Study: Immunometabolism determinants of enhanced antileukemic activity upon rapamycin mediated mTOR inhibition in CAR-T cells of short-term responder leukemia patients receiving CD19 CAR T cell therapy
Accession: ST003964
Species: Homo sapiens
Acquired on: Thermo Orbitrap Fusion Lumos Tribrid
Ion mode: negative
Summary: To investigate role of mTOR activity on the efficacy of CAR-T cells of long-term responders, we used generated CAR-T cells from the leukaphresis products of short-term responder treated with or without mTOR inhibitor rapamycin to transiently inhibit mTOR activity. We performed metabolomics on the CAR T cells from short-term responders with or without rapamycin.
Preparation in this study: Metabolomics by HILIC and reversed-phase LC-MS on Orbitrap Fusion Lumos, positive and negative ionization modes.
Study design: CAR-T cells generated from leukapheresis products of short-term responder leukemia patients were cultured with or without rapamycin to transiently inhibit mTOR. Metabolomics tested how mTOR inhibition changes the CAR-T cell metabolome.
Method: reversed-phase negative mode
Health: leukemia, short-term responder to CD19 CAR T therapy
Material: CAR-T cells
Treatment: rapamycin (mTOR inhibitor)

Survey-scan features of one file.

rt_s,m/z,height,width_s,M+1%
75,345.0802,4.1e5,6,-
75,151.8745,2.1e5,13,-
75,210.8089,1.7e5,8,-
75,428.0583,1.4e5,5,-
75,405.7916,7.0e4,11,-
75,241.7585,1.6e5,10,-
75,390.7346,8.9e4,14,-
75,158.8633,6.6e4,13,-
76,186.9654,9.5e4,18,-
76,523.0587,6.8e4,4,-
76,175.8401,2.9e5,13,-
76,213.8030,1.8e5,9,-
76,208.8118,1.2e5,10,-
76,178.8343,1.1e5,11,-
76,212.8060,1.0e5,8,-
76,239.7611,8.1e4,10,-
76,197.8282,7.8e4,10,-
76,195.8314,7.1e4,9,-
77,173.8431,2.9e5,11,-
77,447.0639,2.0e5,6,-
77,243.7557,1.1e5,10,-
77,177.8373,9.3e4,11,-
77,284.8434,7.6e4,18,-
77,206.8702,6.9e4,16,-
78,199.8006,5.6e5,5,-
78,197.7998,5.3e5,11,-
78,195.8010,2.7e5,6,-
78,199.7964,2.5e5,11,-
78,195.7976,1.0e5,7,-
78,420.6511,7.6e4,7,-
78,161.8762,6.8e4,11,-
78,181.8393,3.5e5,13,-
78,316.7083,2.8e5,9,-
78,314.7115,1.6e5,10,-
78,208.9472,6.7e4,11,-
78,320.7024,6.6e4,11,-
79,195.8203,3.0e5,10,-
79,297.7342,1.8e5,12,-
79,295.7372,1.5e5,12,-
79,197.8252,1.0e5,12,-
79,299.7313,9.3e4,11,-
79,138.9212,6.4e4,17,-
80,322.0457,2.8e5,6,11
80,318.7053,1.8e5,9,-
80,154.8990,1.1e5,17,-
80,541.0872,6.8e4,6,-
80,170.8480,2.0e5,15,-
80,159.8791,1.0e5,12,-
81,203.7993,5.6e5,11,-
81,175.8499,6.5e4,12,-
81,164.8398,3.4e5,11,-
81,150.8872,2.9e5,6,-
81,188.8665,1.3e5,21,-
81,168.8328,9.3e4,10,-
82,270.7988,1.5e5,8,-
82,168.8505,1.5e5,9,-
82,222.8428,1.4e5,16,-
82,146.8672,6.7e4,11,-
82,260.7681,6.6e4,9,-
83,245.0437,2.4e5,13,-
83,268.8017,2.2e5,8,-
83,166.8361,2.0e5,12,-
83,254.8539,1.7e5,15,-
83,337.7529,1.7e5,10,-
83,266.8047,1.5e5,6,-
83,341.7469,1.1e5,7,-
83,180.8763,1.0e5,17,-
83,401.7501,9.2e4,15,-
83,363.7763,8.8e4,17,-
83,395.7117,7.5e4,7,-
83,276.8360,7.3e4,14,-
83,230.8504,6.5e4,18,-
83,286.8429,6.5e4,17,-
83,174.8875,4.3e5,17,-
83,339.7498,2.3e5,11,-
83,341.7942,2.0e5,18,-
83,196.8435,1.7e5,8,-
83,178.8793,1.3e5,15,-
83,343.7911,1.2e5,19,-
83,281.7908,1.2e5,14,-
83,397.7086,1.1e5,9,-
83,334.7948,1.0e5,12,-
83,399.7531,9.3e4,14,-
83,167.0137,8.8e4,4,-
83,226.0856,8.2e4,9,-
83,321.7606,7.6e4,12,-
83,399.7058,7.6e4,8,-
83,224.8398,6.9e4,8,-
83,365.7732,6.8e4,12,-
84,126.9053,1.9e5,3,-
84,316.8546,1.7e5,11,-
84,411.6544,1.5e5,4,-
84,413.6513,1.4e5,5,-
84,338.8364,1.2e5,9,-
84,119.9473,7.7e4,4,-
84,294.8467,6.7e4,11,-
85,152.0027,5.4e5,5,-
85,176.8846,1.6e5,17,-
85,441.6824,1.1e5,6,-
85,439.6854,1.1e5,6,-
85,279.7937,1.1e5,14,-
85,415.6482,1.0e5,5,-
85,443.6795,8.7e4,5,-
85,241.7937,2.0e5,19,-
85,305.8174,1.6e5,21,-
85,236.8877,8.8e4,19,-
85,190.8627,8.2e4,21,-
85,290.0888,7.9e4,4,-
85,283.8350,7.5e4,10,-
86,200.9652,1.3e5,23,-
86,194.8746,1.0e5,19,-
86,197.8948,6.9e4,15,-
87,222.9159,7.0e4,15,-
88,233.8607,1.4e5,9,-
88,665.0698,1.2e5,8,20
88,231.8636,4.4e5,9,-
88,116.9308,6.4e4,13,-
89,276.1090,1.3e5,5,-
89,332.0312,1.2e5,7,21
89,221.9029,8.9e4,8,-
89,173.0570,8.0e4,5,-
89,199.8989,1.2e5,8,-
89,342.8254,9.8e4,7,-
89,252.9734,9.2e4,5,-
89,114.0562,8.5e4,5,-
89,309.8800,8.3e4,8,-
89,190.9733,8.1e4,5,-
89,115.0038,7.5e4,6,-
90,164.9572,5.8e5,17,-
90,227.8946,4.3e5,9,-
90,188.9080,2.3e5,10,-
90,277.7705,1.5e5,11,-
90,279.7676,1.3e5,12,-
90,243.7907,1.3e5,19,-
90,251.8225,1.2e5,9,-
90,136.8947,1.1e5,8,-
90,204.9024,9.8e4,8,-
90,299.8512,9.7e4,8,-
90,190.9050,8.7e4,10,-
90,128.8816,8.1e4,10,-
90,187.8739,1.5e5,19,-
90,104.9540,9.1e4,17,-
90,156.8955,7.3e4,32,-
91,161.8503,3.4e5,19,-
91,163.8473,3.1e5,19,-
91,203.8445,2.5e5,19,-
91,165.8443,9.9e4,19,-
91,275.0886,9.0e4,6,-
92,125.8733,7.2e5,27,-
92,127.8704,4.7e5,28,-
92,219.8628,1.6e5,19,-
92,189.8707,1.1e5,19,-
92,213.8732,1.0e5,11,-
93,153.8687,5.4e5,8,-
93,155.8658,3.3e5,8,-
93,558.0645,2.3e5,8,18
93,378.9747,7.7e4,6,-
93,251.9947,1.2e5,5,-
93,102.9569,6.8e4,16,-
94,248.9869,6.1e5,4,-
94,136.8918,5.9e5,4,-
94,159.8602,5.3e5,8,-
94,115.9208,4.8e5,17,8
94,146.0459,4.2e5,4,-
94,114.9342,4.0e5,27,-
94,250.9839,3.8e5,4,-
94,288.9577,3.7e5,4,-
94,270.0521,3.4e5,5,9
94,141.9126,3.3e5,4,-
94,207.0444,3.1e5,4,-
94,259.0156,3.0e5,5,-
94,310.9873,2.8e5,5,-
94,394.1736,2.6e5,3,14
94,123.9465,2.6e5,5,-
94,400.1398,2.4e5,4,10
94,118.9269,2.4e5,28,-
94,122.8942,2.3e5,8,-
94,338.1396,2.3e5,4,-
94,260.0234,2.2e5,5,-
94,132.9235,2.1e5,17,-
94,135.8948,2.0e5,4,-
94,321.0161,1.8e5,7,-
94,268.0313,1.7e5,5,-
94,284.0260,1.6e5,5,-
94,186.8659,1.5e5,19,-
94,170.8710,1.5e5,18,-
94,253.9914,1.4e5,5,-
94,216.8539,1.4e5,27,-
94,215.0257,1.3e5,4,-
94,473.2975,1.2e5,3,-
94,164.9274,1.2e5,16,-
94,143.9097,1.2e5,4,-
94,132.8679,1.2e5,15,-
94,458.0986,1.2e5,4,-
94,103.9203,1.2e5,4,-
94,132.9002,1.1e5,4,-
94,126.8811,1.1e5,18,-
94,172.8680,1.1e5,18,-
94,261.0126,1.0e5,4,-
94,420.0988,1.0e5,3,-
94,312.9842,9.0e4,5,-
94,344.9750,8.9e4,4,-
94,161.8572,8.6e4,7,-
94,368.9457,8.6e4,5,-
94,468.1271,8.5e4,4,-
94,330.9462,8.3e4,5,-
94,304.1785,8.3e4,3,-
94,427.2921,8.1e4,3,-
94,353.1719,7.8e4,3,-
94,129.8674,7.8e4,19,-
94,128.8782,7.6e4,18,-
94,124.8912,7.6e4,7,-
94,282.9681,7.5e4,4,-
94,372.9874,7.5e4,5,-
94,270.0284,7.2e4,5,-
94,313.9954,7.1e4,5,-
94,462.1616,7.1e4,4,-
94,183.8867,7.1e4,8,-
94,370.9428,6.9e4,5,-
94,243.0211,6.9e4,3,-
94,340.9749,6.6e4,6,-
94,250.0653,6.4e4,4,-
94,182.0806,6.4e4,4,-
94,348.1682,5.3e5,3,13
94,278.0600,4.0e5,5,8
94,341.1476,1.9e5,4,-
94,351.1764,1.7e5,4,-
94,343.1438,1.2e5,4,-
94,416.1559,1.2e5,4,22
94,121.0446,1.1e5,40,-
94,225.0546,1.1e5,4,-
94,249.9946,1.1e5,4,-
94,406.1271,1.0e5,4,-
94,123.9020,8.6e4,4,-
94,224.0470,7.6e4,4,-
94,340.1366,7.2e4,3,-
94,262.0224,6.6e4,6,-
94,176.9982,6.5e4,25,-
94,137.8919,6.5e4,5,-
95,269.0443,4.4e5,5,-
95,315.0501,1.4e5,5,-
95,232.9447,6.4e4,16,-
96,389.0035,7.7e4,7,-
96,408.9632,6.9e4,5,-
96,431.9778,6.9e4,6,-
96,166.0180,2.2e5,5,-
97,144.9235,4.0e5,17,-
97,135.9021,3.5e5,20,-
97,100.9337,3.2e5,17,-
97,173.9263,1.5e5,14,-
97,137.8991,1.2e5,20,-
97,118.9328,6.9e4,35,-
97,380.9873,1.1e5,4,-
97,391.0164,9.2e4,5,-
97,421.9471,8.8e4,6,-
97,422.9540,8.0e4,5,-
97,184.9161,7.9e4,18,-
97,190.8887,7.7e4,25,-
97,345.0109,6.9e4,4,-
97,442.9880,6.5e4,4,48
98,404.0148,6.2e5,4,15
98,201.8021,6.2e5,5,-
98,444.0331,4.4e5,5,12
98,466.0149,3.7e5,5,11
98,203.8444,1.6e5,5,-
98,251.8222,1.1e5,9,-
98,470.9209,8.4e4,4,-
98,243.0623,7.9e4,5,-
98,523.9734,7.9e4,4,-
98,461.9736,7.5e4,4,-
98,715.1014,7.4e4,4,-
98,421.0060,7.3e4,5,-
98,472.0020,6.5e4,5,-
99,414.0436,6.9e5,4,12
99,445.9811,5.2e5,4,21
99,444.9732,3.7e5,4,-
99,693.1193,2.0e5,4,27
99,434.9444,1.7e5,4,38
99,628.0568,1.2e5,11,19
99,309.8797,1.2e5,6,-
99,485.9739,1.1e5,4,-
99,482.0309,8.2e4,4,-
99,165.8440,8.1e4,5,-
99,532.9213,6.9e4,4,-
99,502.9318,6.7e4,3,52
99,241.8921,5.9e5,10,-
99,261.8509,2.6e5,10,13
99,161.8500,2.5e5,5,-
99,163.8470,2.3e5,5,-
99,342.8252,1.3e5,6,-
99,229.8743,1.2e5,10,-
99,196.8115,1.2e5,5,-
99,136.9099,1.1e5,20,-
99,136.8946,1.1e5,5,-
99,420.8415,9.9e4,5,-
99,211.8308,9.5e4,5,-
99,512.9602,9.4e4,4,-
99,371.9010,7.9e4,5,-
99,223.9019,7.8e4,11,-
100,352.8537,3.0e5,9,-
100,219.8456,2.6e5,17,-
100,180.8998,2.1e5,20,-
100,221.8425,1.8e5,10,-
100,265.8510,1.6e5,9,-
100,119.9075,1.5e5,15,-
100,267.8480,1.2e5,9,-
100,129.9364,1.1e5,15,-
100,275.8797,8.9e4,9,-
100,307.8562,8.1e4,9,-
100,101.9411,8.1e4,16,-
100,358.8198,7.0e4,9,-
100,165.8945,6.5e4,11,-
100,366.1411,2.4e5,5,-
100,633.2382,2.0e5,3,27
100,163.8975,1.9e5,14,-
100,655.2204,1.4e5,3,-
101,385.0918,5.6e5,5,-
101,453.0796,1.2e5,4,42
101,116.0718,9.0e4,4,-
101,412.1214,8.8e4,4,-
101,422.1501,8.8e4,4,-
101,265.0500,7.9e4,4,-
101,376.1701,7.0e4,4,-
101,386.0997,7.3e5,4,18
101,411.0400,7.1e5,3,12
101,406.1339,5.9e5,4,12
101,174.0408,4.2e5,4,6
101,167.0211,4.1e5,3,-
101,595.3391,4.0e5,3,27
101,573.3568,3.6e5,3,28
101,540.0540,3.2e5,5,21
101,626.2687,3.2e5,3,35
101,339.0864,2.9e5,4,14
101,328.0587,2.7e5,4,-
101,662.1025,2.1e5,4,27
101,267.0655,1.8e5,5,-
101,226.1537,1.7e5,4,-
101,437.0634,1.7e5,4,24
101,426.0930,1.6e5,4,-
101,208.1430,1.5e5,4,-
101,285.1686,1.5e5,4,-
101,238.1537,1.5e5,4,-
101,166.1325,1.5e5,5,-
101,378.0701,1.1e5,4,-
101,161.0456,1.1e5,5,-
101,123.1157,9.9e4,4,-
101,473.0401,9.4e4,4,-
101,101.0244,9.0e4,4,-
101,464.0923,8.6e4,4,-
101,218.1250,8.2e4,4,-
101,444.0587,7.9e4,4,-
101,415.0342,7.8e4,3,-
101,309.0759,7.7e4,4,-
101,189.0518,7.6e4,3,-
101,402.0923,7.4e4,4,-
101,380.0675,7.3e4,4,-
101,358.9882,7.3e4,4,-
102,171.9470,4.1e5,4,-
102,135.0313,3.7e5,3,-
102,146.9831,3.4e5,4,-
102,398.1885,3.3e5,3,15
102,228.0486,2.9e5,4,-
102,429.1182,2.9e5,3,20
102,243.9680,2.8e5,3,-
102,146.0459,1.6e5,4,-
102,278.1245,1.6e5,4,-
102,268.1641,1.4e5,4,-
102,168.0667,1.0e5,3,-
102,225.9151,8.9e4,4,-
102,608.0801,7.4e4,14,-
102,420.1234,6.7e4,2,-
102,373.0674,6.4e4,4,-
102,157.0119,4.9e5,4,-
102,233.9469,4.6e5,4,-
102,231.9676,2.7e5,3,-
102,223.9181,2.5e5,4,-
102,201.0381,2.1e5,3,-
102,208.9833,2.0e5,4,-
102,239.9129,1.5e5,4,-
102,188.9494,1.5e5,4,-
102,178.9205,1.3e5,4,-
102,217.8833,1.2e5,4,-
102,196.9571,1.1e5,4,-
102,148.9801,9.9e4,4,-
102,273.9005,8.0e4,4,-
102,228.9423,7.6e4,4,-
102,169.8995,7.3e4,3,-
102,218.9823,6.7e4,3,-
102,211.8939,6.4e4,3,-
103,259.8162,2.9e5,11,-
103,147.0299,2.3e5,5,-
103,169.8341,7.5e4,9,-
103,167.8367,6.6e4,10,-
103,129.0194,6.4e4,8,-
104,114.0272,2.4e5,2,-
104,145.0508,7.3e4,38,-
104,535.1386,3.4e5,3,20
104,504.2092,1.6e5,3,-
104,359.9703,8.4e4,3,-
104,526.1911,7.1e4,3,-
